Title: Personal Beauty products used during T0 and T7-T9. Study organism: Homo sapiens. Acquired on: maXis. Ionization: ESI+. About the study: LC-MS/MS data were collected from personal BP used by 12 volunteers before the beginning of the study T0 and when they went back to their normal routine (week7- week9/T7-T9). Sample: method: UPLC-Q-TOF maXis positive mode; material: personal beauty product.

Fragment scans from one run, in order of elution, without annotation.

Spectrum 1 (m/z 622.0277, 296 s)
<peaks>
89.0594 | 100;
98.9894 | 44;
175.0020 | 50;
225.9023 | 53;
225.9322 | 54;
233.0787 | 40;
233.8776 | 45;
240.9872 | 43;
241.2311 | 41;
267.8482 | 38;
310.1803 | 32;
329.9525 | 37;
343.3235 | 46;
350.8120 | 43;
408.2042 | 57;
413.9558 | 32;
419.8904 | 45;
455.2172 | 59;
458.9276 | 38;
463.0122 | 33;
475.9862 | 34;
531.6716 | 39;
543.1652 | 44;
572.9366 | 39;
574.1650 | 32;
597.3548 | 50;
609.3574 | 68;
622.0264 | 59
</peaks>

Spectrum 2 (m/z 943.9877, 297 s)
<peaks>
138.0524 | 32;
154.0915 | 34;
262.2094 | 33;
356.2655 | 23;
365.2786 | 21;
365.3166 | 24;
435.0771 | 34;
443.8705 | 32;
462.4776 | 26;
491.8295 | 21;
522.1797 | 21;
614.1858 | 21;
621.0828 | 26;
631.2657 | 37;
686.0704 | 36;
699.2550 | 22;
730.0667 | 25;
746.8023 | 21;
750.3649 | 28;
751.2692 | 17;
768.8400 | 36;
794.7641 | 20;
837.5831 | 21;
869.3617 | 22;
931.2752 | 22;
942.0198 | 27;
942.4774 | 29;
943.9918 | 100
</peaks>

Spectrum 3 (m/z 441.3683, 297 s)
<peaks>
108.9952 | 17;
115.1100 | 23;
167.9863 | 20;
176.9350 | 15;
260.9983 | 19;
318.2769 | 100;
319.2188 | 12;
319.2737 | 18;
320.2937 | 31;
331.2103 | 12;
337.2981 | 13;
338.3007 | 21;
339.9613 | 18;
346.0436 | 21;
359.2436 | 19;
375.0354 | 14;
381.0497 | 13;
381.8961 | 26;
384.0982 | 18;
396.9996 | 23;
400.2583 | 13;
401.0422 | 24;
405.1812 | 20;
421.3448 | 37;
422.3421 | 17;
423.3518 | 17;
430.7795 | 16;
438.7796 | 13
</peaks>

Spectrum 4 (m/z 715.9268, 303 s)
<peaks>
147.0977 | 26;
171.1372 | 100;
172.7870 | 22;
250.2025 | 33;
261.1463 | 25;
285.0038 | 26;
287.8940 | 21;
309.0507 | 23;
320.6983 | 23;
325.0133 | 24;
365.2713 | 27;
395.2155 | 23;
404.1098 | 26;
425.1538 | 23;
479.2537 | 22;
504.1716 | 19;
507.2742 | 21;
512.8009 | 19;
515.8938 | 19;
535.2625 | 28;
585.3757 | 21;
594.8555 | 23;
639.1526 | 32;
645.1777 | 28;
671.6561 | 21;
702.1025 | 26;
707.4120 | 23;
707.9193 | 34
</peaks>

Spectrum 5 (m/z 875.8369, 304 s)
<peaks>
120.9869 | 4;
217.0422 | 4;
295.1987 | 5;
306.9806 | 4;
307.2710 | 100;
307.3281 | 8;
308.2760 | 18;
309.2793 | 5;
591.5494 | 8;
592.5591 | 12;
687.8165 | 5;
719.1294 | 4;
826.9911 | 5;
873.0005 | 4;
873.4764 | 5
</peaks>

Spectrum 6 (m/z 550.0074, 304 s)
<peaks>
115.9563 | 38;
159.0090 | 30;
171.1342 | 73;
188.9911 | 37;
202.9624 | 31;
248.9180 | 51;
296.9946 | 47;
319.9050 | 40;
339.0386 | 39;
339.2509 | 42;
339.9397 | 40;
344.8542 | 31;
345.0277 | 30;
408.4375 | 50;
420.8078 | 42;
433.9422 | 46;
445.0654 | 30;
445.7242 | 39;
496.4745 | 33;
525.9758 | 49;
526.9901 | 76;
527.5134 | 50;
528.0295 | 35;
529.2957 | 39;
531.5024 | 100;
532.5204 | 30;
536.9796 | 55;
545.9352 | 35
</peaks>

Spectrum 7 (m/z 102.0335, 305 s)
<peaks>
79.0192 | 33;
88.0225 | 100;
97.0317 | 19;
98.0245 | 22
</peaks>

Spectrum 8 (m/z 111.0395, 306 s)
<peaks>
87.0039 | 92;
91.8977 | 22;
91.9682 | 62;
99.0111 | 100
</peaks>

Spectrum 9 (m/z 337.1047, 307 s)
<peaks>
87.0410 | 26;
187.0337 | 55;
207.0410 | 33;
268.0661 | 32;
295.0514 | 34;
297.8959 | 38;
297.9851 | 28;
328.7365 | 48;
331.2102 | 19;
335.1873 | 26;
337.1007 | 100
</peaks>

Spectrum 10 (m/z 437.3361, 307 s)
<peaks>
133.9673 | 22;
140.9616 | 34;
177.1651 | 18;
200.0414 | 29;
212.9610 | 20;
217.1034 | 21;
230.9226 | 26;
231.2127 | 18;
236.1998 | 28;
248.2125 | 35;
253.2079 | 23;
259.2060 | 19;
288.9233 | 19;
320.2887 | 19;
334.0128 | 30;
334.2730 | 100;
335.0782 | 23;
335.2740 | 24;
336.2957 | 19;
337.2991 | 46;
338.3064 | 25;
341.2306 | 21;
349.0900 | 30;
349.8072 | 29;
376.8584 | 24;
415.1699 | 23;
435.2677 | 25;
437.3306 | 41
</peaks>

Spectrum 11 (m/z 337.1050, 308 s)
<peaks>
167.1781 | 31;
213.1670 | 21;
214.0416 | 15;
221.1202 | 20;
222.9419 | 25;
233.0907 | 24;
245.9065 | 26;
262.9288 | 14;
267.8611 | 22;
293.0674 | 12;
295.2666 | 22;
296.3094 | 23;
297.1130 | 43;
299.8997 | 8;
313.2020 | 24;
337.1051 | 100
</peaks>

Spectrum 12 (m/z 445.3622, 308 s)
<peaks>
104.0746 | 5;
342.2989 | 100;
343.3034 | 14;
344.3061 | 5;
445.3629 | 11
</peaks>

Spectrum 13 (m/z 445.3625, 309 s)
<peaks>
111.9664 | 11;
113.9599 | 12;
144.8278 | 11;
172.1418 | 13;
172.9775 | 18;
190.9582 | 13;
211.2151 | 14;
212.9377 | 11;
230.9437 | 11;
272.8293 | 13;
278.1516 | 12;
282.1478 | 14;
300.1578 | 12;
341.1056 | 15;
342.3009 | 100;
342.3416 | 24;
343.3025 | 63;
343.3416 | 12;
344.3148 | 10;
376.1061 | 11;
381.1115 | 11;
382.1717 | 15;
404.1371 | 11;
406.1539 | 11;
410.1863 | 11;
425.1613 | 13;
432.2617 | 13;
445.3613 | 26
</peaks>

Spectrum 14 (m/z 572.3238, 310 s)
<peaks>
114.9349 | 7;
120.9560 | 28;
129.0656 | 8;
138.9645 | 7;
268.7756 | 8;
275.1191 | 7;
285.2950 | 7;
288.1697 | 8;
289.1442 | 100;
289.1830 | 6;
289.2067 | 6;
290.0627 | 8;
290.1474 | 27;
291.1462 | 9;
304.2213 | 7;
306.1662 | 5;
307.1542 | 8;
341.1345 | 8;
442.7477 | 7
</peaks>

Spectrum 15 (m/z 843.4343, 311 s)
<peaks>
142.9382 | 7;
149.0592 | 9;
171.1372 | 7;
244.9156 | 4;
289.1441 | 12;
291.1378 | 5;
306.1725 | 4;
307.1669 | 4;
311.1272 | 100;
312.1271 | 19;
313.1252 | 7;
314.1276 | 4;
329.1347 | 6;
330.1412 | 4;
408.1951 | 4
</peaks>

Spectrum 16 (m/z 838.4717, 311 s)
<peaks>
77.0497 | 10;
99.1157 | 7;
120.9553 | 29;
174.1112 | 8;
190.8645 | 7;
190.9551 | 7;
251.2310 | 7;
285.2849 | 16;
288.9059 | 7;
289.1445 | 100;
290.2064 | 7;
306.1705 | 33;
307.1711 | 13;
309.2734 | 7;
311.1264 | 32;
315.2065 | 6;
340.1255 | 14;
341.1455 | 8;
405.2123 | 9;
470.0271 | 6;
476.1932 | 9;
555.3024 | 12;
555.4080 | 7;
572.3113 | 8;
573.3207 | 7;
590.2998 | 6;
593.2449 | 6;
836.0314 | 10
</peaks>

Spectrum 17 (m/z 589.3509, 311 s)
<peaks>
120.9553 | 40;
151.8978 | 21;
156.9670 | 16;
171.1414 | 38;
175.0963 | 29;
182.0428 | 30;
189.0424 | 20;
274.8883 | 13;
287.1953 | 19;
289.1435 | 100;
289.1830 | 29;
290.1491 | 58;
290.1778 | 20;
290.6792 | 6;
291.7784 | 8;
305.1166 | 27;
306.1732 | 15;
307.1549 | 8;
308.1556 | 13;
311.1291 | 21;
323.1191 | 16;
323.2156 | 19;
324.2028 | 16;
341.1124 | 11;
359.1335 | 19;
439.0910 | 21;
445.2527 | 17;
450.2121 | 33
</peaks>

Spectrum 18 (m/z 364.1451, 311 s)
<peaks>
135.0900 | 37;
149.0252 | 36;
164.0464 | 36;
172.9354 | 42;
176.9663 | 43;
179.1043 | 49;
190.9496 | 42;
192.9520 | 29;
252.1519 | 64;
257.1483 | 36;
318.2810 | 34;
320.2951 | 24;
323.1263 | 47;
337.9037 | 27;
341.1319 | 100;
349.3753 | 58;
359.1426 | 70;
360.2985 | 41;
361.1216 | 19
</peaks>

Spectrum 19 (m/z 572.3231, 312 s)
<peaks>
120.9580 | 18;
133.0849 | 6;
175.0962 | 5;
178.1848 | 8;
232.0412 | 7;
240.2279 | 5;
240.7705 | 8;
240.9834 | 7;
241.2334 | 7;
278.9672 | 6;
286.1938 | 5;
287.1615 | 8;
287.1851 | 6;
288.8145 | 7;
289.1436 | 100;
290.1473 | 10;
291.1426 | 12;
292.1442 | 7;
307.1569 | 11;
308.1590 | 7;
311.1255 | 6;
323.1297 | 6
</peaks>

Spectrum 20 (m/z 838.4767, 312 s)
<peaks>
109.1008 | 6;
120.9578 | 11;
121.9549 | 5;
122.9537 | 6;
138.9645 | 5;
159.8895 | 6;
190.9546 | 6;
218.2145 | 9;
255.9287 | 7;
289.0883 | 5;
289.1453 | 100;
290.1482 | 11;
290.1756 | 6;
291.1403 | 10;
299.9265 | 5;
300.0298 | 6;
303.0365 | 6;
306.1693 | 26;
307.0781 | 8;
307.1688 | 6;
308.1651 | 8;
311.1244 | 26;
317.9405 | 6;
341.1270 | 11;
359.1350 | 7;
490.7838 | 6;
555.2921 | 13;
557.2928 | 6
</peaks>

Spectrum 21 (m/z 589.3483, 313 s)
<peaks>
120.9569 | 27;
208.9557 | 24;
265.8794 | 8;
289.1444 | 100;
289.1863 | 12;
289.1941 | 17;
290.1367 | 13;
291.1470 | 9;
292.0772 | 18;
296.2539 | 9;
299.9024 | 6;
305.1130 | 15;
306.1835 | 22;
307.1589 | 20;
308.2358 | 9;
323.1976 | 13;
325.2882 | 26;
398.0925 | 12;
555.3000 | 14
</peaks>

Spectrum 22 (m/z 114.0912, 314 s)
<peaks>
75.7430 | 12;
114.0911 | 100
</peaks>

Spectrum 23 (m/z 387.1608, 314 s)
<peaks>
95.0844 | 20;
136.9200 | 67;
147.1841 | 34;
154.9288 | 21;
156.9272 | 30;
159.0436 | 27;
172.9380 | 26;
172.9824 | 30;
190.8864 | 37;
192.8940 | 24;
261.1680 | 27;
285.2412 | 31;
286.1989 | 20;
296.1582 | 22;
306.1105 | 19;
323.1213 | 50;
341.1309 | 100;
342.1287 | 44;
343.1237 | 23;
343.1632 | 19;
344.1630 | 20;
359.1403 | 20;
359.3143 | 26;
360.1400 | 22;
365.1523 | 25;
367.1380 | 24;
377.1510 | 21;
382.1622 | 46
</peaks>

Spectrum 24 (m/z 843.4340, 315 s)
<peaks>
95.0476 | 6;
103.0490 | 5;
142.9390 | 5;
149.0592 | 5;
164.9668 | 5;
289.1443 | 23;
289.1728 | 8;
290.1407 | 5;
290.9537 | 6;
291.1400 | 7;
292.1486 | 5;
308.9378 | 4;
310.9397 | 5;
311.1272 | 100;
311.1733 | 5;
312.1296 | 29;
313.1231 | 17;
313.1626 | 6;
327.9901 | 4;
329.0999 | 6;
329.1380 | 5;
343.1679 | 5;
352.1490 | 4;
406.2173 | 4;
439.0909 | 6;
515.1924 | 5;
594.3299 | 4;
840.5494 | 4
</peaks>

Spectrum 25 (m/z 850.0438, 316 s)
<peaks>
114.0966 | 10;
191.1226 | 10;
239.9414 | 16;
247.9395 | 11;
255.9223 | 12;
256.9601 | 9;
271.9330 | 9;
274.9706 | 12;
289.1457 | 9;
311.1209 | 16;
312.1256 | 9;
328.9700 | 9;
329.9840 | 10;
342.9321 | 11;
420.0072 | 12;
440.0202 | 10;
459.9957 | 9;
509.3161 | 11;
544.9488 | 9;
563.9602 | 12;
588.2823 | 20;
655.9756 | 10;
656.9915 | 15;
675.9802 | 14;
807.4669 | 9;
807.9983 | 100;
809.0020 | 18;
850.0427 | 26
</peaks>

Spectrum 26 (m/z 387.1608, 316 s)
<peaks>
89.9808 | 14;
136.9211 | 26;
154.9326 | 20;
154.9535 | 23;
160.0967 | 42;
161.0934 | 25;
175.0132 | 26;
190.9495 | 22;
201.9801 | 23;
211.8392 | 13;
219.9888 | 14;
227.0474 | 21;
268.2738 | 14;
284.2513 | 19;
307.1094 | 15;
307.2105 | 19;
323.1158 | 17;
331.1261 | 16;
341.1267 | 100;
342.1419 | 21;
342.2968 | 32;
343.1346 | 16;
343.1678 | 21;
343.3151 | 16;
349.1745 | 15;
359.1381 | 76;
361.1479 | 13;
366.1824 | 25
</peaks>

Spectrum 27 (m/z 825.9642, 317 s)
<peaks>
120.9558 | 27;
180.9741 | 38;
187.9152 | 25;
243.9023 | 34;
251.0985 | 32;
254.9279 | 30;
256.9697 | 29;
262.9958 | 43;
263.9048 | 24;
280.1006 | 27;
289.1592 | 32;
311.2727 | 35;
338.8726 | 36;
357.8986 | 29;
372.1524 | 27;
443.1408 | 39;
448.9221 | 32;
467.9137 | 25;
581.9254 | 29;
583.9426 | 29;
693.9536 | 29;
694.0740 | 37;
695.9556 | 28;
767.6586 | 42;
789.9772 | 30;
821.9988 | 39;
822.0444 | 37;
825.9573 | 100
</peaks>

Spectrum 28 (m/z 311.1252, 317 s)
<peaks>
81.0761 | 22;
83.0481 | 17;
83.0879 | 21;
101.0648 | 36;
109.1008 | 18;
115.0990 | 22;
121.0586 | 21;
139.1479 | 43;
141.1288 | 19;
142.9366 | 11;
175.1462 | 19;
187.0958 | 7;
209.1137 | 17;
227.1793 | 15;
233.1174 | 15;
251.2340 | 9;
254.0462 | 10;
293.2437 | 15;
309.2173 | 25;
311.1233 | 100
</peaks>

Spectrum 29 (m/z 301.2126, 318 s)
<peaks>
99.0781 | 22;
141.0911 | 20;
145.0836 | 11;
198.1481 | 100;
199.1703 | 20;
254.2468 | 34;
275.2641 | 23;
283.2569 | 36;
299.1248 | 12;
299.3075 | 21;
301.2120 | 25
</peaks>

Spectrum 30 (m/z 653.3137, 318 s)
<peaks>
79.0536 | 54;
100.1078 | 35;
111.1180 | 52;
154.9288 | 42;
195.9596 | 39;
208.9629 | 45;
213.9771 | 49;
261.1839 | 38;
305.1282 | 53;
313.9405 | 36;
323.1191 | 65;
324.1201 | 44;
341.1326 | 92;
342.1282 | 44;
359.1457 | 48;
364.1423 | 58;
382.1554 | 36;
391.3348 | 39;
421.0863 | 39;
439.0895 | 100;
457.1137 | 48;
491.3328 | 52;
491.3917 | 41;
509.3009 | 63;
529.6412 | 42;
568.3380 | 37;
615.2656 | 42;
646.2412 | 36
</peaks>

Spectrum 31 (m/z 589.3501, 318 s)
<peaks>
120.9537 | 19;
156.9595 | 19;
230.0016 | 25;
289.0207 | 8;
289.1052 | 18;
289.1439 | 100;
289.1735 | 23;
290.1443 | 17;
291.1402 | 16;
291.8530 | 5;
306.1591 | 29;
306.2183 | 14;
307.1025 | 17;
325.2556 | 18;
439.0866 | 13;
491.2948 | 11
</peaks>

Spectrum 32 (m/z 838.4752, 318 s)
<peaks>
120.9575 | 30;
122.9520 | 8;
168.0863 | 8;
169.1912 | 8;
189.0615 | 8;
193.0237 | 10;
200.1731 | 7;
288.9125 | 7;
289.1446 | 100;
289.1812 | 10;
290.1436 | 16;
305.1095 | 8;
306.1701 | 24;
311.1258 | 20;
323.1154 | 8;
324.1347 | 10;
341.1223 | 9;
480.1097 | 9;
556.3154 | 9;
563.4811 | 14;
563.9767 | 8;
572.3307 | 9;
574.4014 | 8;
600.2523 | 7;
695.3422 | 7;
757.4534 | 9;
807.9984 | 13;
836.0203 | 15
</peaks>

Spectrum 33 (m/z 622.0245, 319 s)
<peaks>
142.9413 | 10;
143.1030 | 12;
199.1619 | 15;
229.9142 | 21;
244.9280 | 10;
245.9368 | 16;
267.9516 | 16;
269.9469 | 21;
271.9331 | 15;
289.9441 | 20;
291.9176 | 11;
291.9413 | 12;
300.9051 | 22;
311.1299 | 18;
312.1257 | 10;
331.9515 | 13;
349.9552 | 13;
350.9637 | 13;
413.9976 | 17;
455.9839 | 14;
456.9882 | 12;
457.9685 | 14;
475.9762 | 12;
538.2083 | 12;
539.9882 | 12;
558.0158 | 14;
558.9977 | 18;
622.0305 | 100
</peaks>

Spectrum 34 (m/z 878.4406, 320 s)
<peaks>
124.1491 | 23;
190.9523 | 56;
213.9670 | 23;
221.0724 | 27;
266.2589 | 25;
288.9244 | 33;
289.1373 | 24;
289.1762 | 23;
311.1303 | 69;
321.1744 | 23;
323.1244 | 73;
329.1439 | 26;
341.1286 | 100;
359.1429 | 32;
360.1537 | 22;
377.1509 | 24;
421.0823 | 42;
457.1071 | 40;
509.3184 | 40;
527.3331 | 23;
528.3291 | 24;
539.0434 | 22;
577.2924 | 27;
589.2855 | 24;
607.2892 | 30;
631.2441 | 22;
681.4161 | 24;
775.4541 | 32
</peaks>

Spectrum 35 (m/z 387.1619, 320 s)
<peaks>
98.9614 | 18;
136.9220 | 44;
154.9329 | 30;
172.9423 | 23;
187.1067 | 22;
203.1884 | 32;
225.1434 | 20;
227.0505 | 20;
268.2641 | 88;
269.2549 | 33;
276.8860 | 17;
279.1832 | 25;
283.1232 | 30;
283.1800 | 22;
284.2540 | 24;
285.2580 | 18;
323.1191 | 20;
331.1299 | 20;
341.1304 | 100;
342.1317 | 24;
343.1221 | 40;
346.1315 | 40;
359.1399 | 73;
360.1513 | 17;
365.1485 | 19;
365.7984 | 28;
377.1405 | 40;
383.1744 | 25
</peaks>

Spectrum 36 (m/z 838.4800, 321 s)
<peaks>
120.9576 | 32;
191.9481 | 9;
227.9290 | 8;
280.1340 | 12;
288.7808 | 10;
289.1448 | 100;
289.1908 | 9;
290.1474 | 19;
290.9131 | 11;
291.1460 | 11;
292.1470 | 12;
305.0992 | 9;
306.1703 | 25;
307.1708 | 13;
311.1291 | 32;
323.1119 | 9;
341.1197 | 9;
342.0714 | 8;
359.1259 | 12;
405.2002 | 11;
439.2159 | 10;
509.3118 | 11;
513.3170 | 9;
555.2860 | 12;
556.2975 | 8;
693.9905 | 10;
808.0096 | 24;
836.0239 | 12
</peaks>

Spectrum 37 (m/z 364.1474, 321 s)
<peaks>
136.9205 | 42;
172.9415 | 84;
186.0965 | 42;
188.1060 | 18;
241.2644 | 29;
270.1266 | 29;
272.8321 | 49;
323.1111 | 29;
329.2082 | 17;
341.0867 | 21;
341.1323 | 100;
341.1883 | 32;
342.1324 | 32;
343.1311 | 39;
359.1416 | 59;
359.1937 | 32;
361.1442 | 30;
362.1725 | 23
</peaks>

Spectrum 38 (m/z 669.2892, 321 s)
<peaks>
104.0666 | 30;
131.9704 | 46;
136.0691 | 28;
193.9232 | 55;
195.9653 | 27;
211.9292 | 100;
229.9454 | 38;
231.9292 | 32;
237.1015 | 34;
239.1176 | 32;
241.1038 | 35;
242.0988 | 29;
243.0989 | 27;
257.1483 | 28;
258.1151 | 37;
272.9996 | 32;
277.1491 | 34;
300.1745 | 32;
318.1675 | 32;
373.1273 | 38;
380.1182 | 54;
398.1301 | 96;
403.1330 | 49;
404.1383 | 35;
421.1502 | 34;
478.0901 | 38;
645.2765 | 38;
667.3844 | 34
</peaks>

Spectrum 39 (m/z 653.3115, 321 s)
<peaks>
106.0288 | 28;
118.0892 | 23;
137.9283 | 23;
138.0217 | 26;
169.1886 | 23;
190.9523 | 61;
195.9612 | 47;
213.9667 | 35;
233.1023 | 23;
322.1728 | 24;
323.1241 | 40;
341.1294 | 100;
341.1728 | 26;
342.1478 | 65;
343.1311 | 33;
345.1151 | 29;
359.1358 | 45;
361.1593 | 26;
365.1485 | 53;
377.1479 | 73;
382.1529 | 24;
393.3549 | 24;
439.0492 | 25;
444.1333 | 29;
509.3155 | 22;
527.3198 | 25;
532.3365 | 35;
615.2883 | 23
</peaks>

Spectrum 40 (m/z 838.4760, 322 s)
<peaks>
118.0874 | 12;
120.9535 | 35;
121.9572 | 15;
142.9366 | 11;
183.1819 | 21;
289.1461 | 100;
290.1521 | 24;
291.1031 | 16;
291.1456 | 23;
305.3146 | 18;
306.1748 | 28;
307.1683 | 23;
311.1268 | 34;
322.1515 | 17;
324.1170 | 15;
341.1289 | 14;
342.1229 | 11;
421.0797 | 10;
494.4374 | 10;
555.3004 | 15;
563.9582 | 11;
564.9832 | 11;
572.3358 | 18;
601.0225 | 13;
663.2823 | 11;
759.4905 | 11;
807.9951 | 20;
836.0292 | 15
</peaks>

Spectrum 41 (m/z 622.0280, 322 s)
<peaks>
162.0233 | 15;
182.9657 | 14;
243.1269 | 12;
245.9343 | 14;
248.9800 | 15;
274.9279 | 11;
281.9337 | 15;
311.1326 | 13;
327.2598 | 11;
329.9554 | 11;
335.3360 | 16;
351.9515 | 12;
360.2043 | 12;
374.1649 | 16;
398.9579 | 15;
420.6759 | 10;
456.0011 | 10;
475.9764 | 16;
476.0111 | 16;
477.9562 | 11;
541.0024 | 12;
543.9055 | 12;
549.9820 | 12;
558.0067 | 19;
558.0395 | 12;
560.9879 | 12;
580.2963 | 11;
622.0285 | 100
</peaks>

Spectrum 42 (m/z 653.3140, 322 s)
<peaks>
121.9220 | 20;
133.0872 | 20;
177.9500 | 23;
190.9497 | 16;
192.9658 | 17;
195.9590 | 41;
208.0286 | 23;
208.9650 | 16;
213.9613 | 39;
231.9717 | 21;
233.9865 | 16;
278.8943 | 20;
293.9421 | 24;
323.1155 | 34;
341.1323 | 100;
359.1411 | 46;
359.2202 | 24;
360.1455 | 16;
363.1342 | 16;
364.1410 | 17;
372.7627 | 25;
382.1727 | 48;
386.1494 | 18;
400.8064 | 21;
421.0920 | 33;
423.0850 | 17;
510.3269 | 24;
527.3337 | 39
</peaks>

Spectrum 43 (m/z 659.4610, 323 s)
<peaks>
211.2122 | 4;
268.2625 | 24;
269.2683 | 7;
290.2466 | 15;
324.2211 | 4;
335.2989 | 16;
336.3055 | 4;
371.3227 | 8;
393.3087 | 100;
394.3113 | 13;
395.3161 | 9
</peaks>

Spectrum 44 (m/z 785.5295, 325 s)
<peaks>
193.2093 | 7;
218.2620 | 6;
268.0304 | 11;
268.2634 | 100;
269.2261 | 8;
269.2700 | 16;
270.8759 | 5;
352.2618 | 8;
371.3257 | 45;
371.9579 | 5;
372.2263 | 4;
372.3322 | 8;
390.3062 | 7;
500.7977 | 8;
525.3098 | 7;
635.4181 | 4;
644.3693 | 9;
644.4349 | 8;
675.4372 | 7
</peaks>

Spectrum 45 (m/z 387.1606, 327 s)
<peaks>
136.9189 | 37;
154.9315 | 38;
172.9434 | 31;
186.0235 | 26;
190.9596 | 31;
191.0020 | 22;
261.1682 | 20;
269.2813 | 35;
279.2732 | 27;
322.3017 | 21;
323.1252 | 35;
324.1137 | 26;
341.1331 | 100;
342.1390 | 27;
343.1278 | 25;
345.1230 | 19;
345.1488 | 25;
359.1402 | 74;
360.1442 | 26;
363.8623 | 45;
364.1581 | 27;
366.1715 | 28;
369.8976 | 23;
372.8974 | 37;
377.1051 | 20;
382.1521 | 20;
385.2791 | 36;
385.3820 | 27
</peaks>

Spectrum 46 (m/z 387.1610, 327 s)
<peaks>
113.1326 | 16;
127.1105 | 15;
136.9223 | 56;
154.9294 | 46;
156.1412 | 18;
165.0920 | 24;
172.9423 | 19;
195.0120 | 18;
213.9685 | 15;
228.8905 | 17;
259.9485 | 22;
261.1776 | 16;
265.1799 | 15;
272.8125 | 29;
322.3201 | 23;
322.8727 | 22;
323.1085 | 15;
324.1170 | 16;
341.1271 | 100;
342.1256 | 24;
359.1440 | 31;
359.1961 | 31;
361.1577 | 24;
364.1536 | 39;
365.1507 | 20;
366.1749 | 14;
382.0235 | 28;
385.3841 | 20
</peaks>

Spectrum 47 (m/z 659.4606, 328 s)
<peaks>
190.9524 | 25;
201.1110 | 47;
249.7648 | 41;
268.2610 | 47;
290.2538 | 31;
291.2523 | 30;
315.9022 | 56;
335.3105 | 27;
335.9041 | 34;
336.2941 | 24;
359.1599 | 34;
369.1597 | 30;
380.0948 | 38;
382.1517 | 37;
386.8138 | 38;
387.0915 | 34;
392.2519 | 48;
393.3135 | 66;
394.3076 | 100;
394.9575 | 37;
445.1059 | 27;
457.0970 | 34;
493.3108 | 42;
573.3207 | 70;
615.9149 | 40;
616.9169 | 31;
617.8950 | 35;
653.4073 | 38
</peaks>

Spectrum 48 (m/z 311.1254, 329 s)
<peaks>
112.8980 | 26;
115.0949 | 33;
117.0933 | 31;
119.9371 | 16;
121.0959 | 14;
142.9392 | 32;
161.0935 | 19;
211.1629 | 21;
237.1170 | 21;
255.1155 | 16;
275.7593 | 17;
295.1842 | 21;
311.1220 | 100
</peaks>

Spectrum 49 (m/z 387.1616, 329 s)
<peaks>
136.9242 | 34;
154.9327 | 19;
172.9484 | 30;
174.9465 | 25;
197.9911 | 19;
201.9718 | 23;
210.9059 | 21;
257.7322 | 28;
268.2676 | 17;
305.1272 | 29;
323.1208 | 27;
325.1272 | 19;
341.1309 | 100;
341.1750 | 17;
342.1348 | 52;
346.8792 | 18;
352.3956 | 31;
359.1396 | 55;
360.1101 | 27;
360.1516 | 21;
360.1855 | 20;
364.1478 | 62;
365.1532 | 19;
377.1555 | 32;
378.1557 | 18;
381.1111 | 21;
382.1597 | 29;
385.3904 | 27
</peaks>

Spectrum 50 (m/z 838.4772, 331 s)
<peaks>
120.9561 | 63;
147.0203 | 13;
155.1468 | 17;
190.9553 | 12;
199.1725 | 10;
208.9904 | 17;
243.9585 | 13;
277.9061 | 12;
289.1445 | 100;
290.1487 | 20;
291.1365 | 12;
292.1455 | 23;
306.1678 | 17;
308.1647 | 17;
311.1297 | 31;
323.1301 | 14;
329.1436 | 10;
341.1201 | 18;
359.1389 | 18;
421.0753 | 12;
564.4733 | 16;
589.2816 | 18;
675.9751 | 12;
676.9820 | 11;
688.3571 | 10;
757.4707 | 11;
802.8312 | 11;
836.0400 | 21
</peaks>

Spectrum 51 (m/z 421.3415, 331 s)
<peaks>
93.0657 | 5;
133.0919 | 5;
133.9787 | 5;
151.0611 | 5;
153.9975 | 5;
209.9341 | 5;
228.9268 | 5;
233.2361 | 5;
259.1320 | 6;
260.9144 | 5;
317.9161 | 5;
318.2786 | 100;
318.3416 | 4;
319.2808 | 28;
320.2830 | 12;
320.9041 | 4;
341.1237 | 4;
343.2640 | 4;
364.1467 | 6;
382.1559 | 7;
387.2130 | 5;
419.0884 | 6;
421.3417 | 31
</peaks>
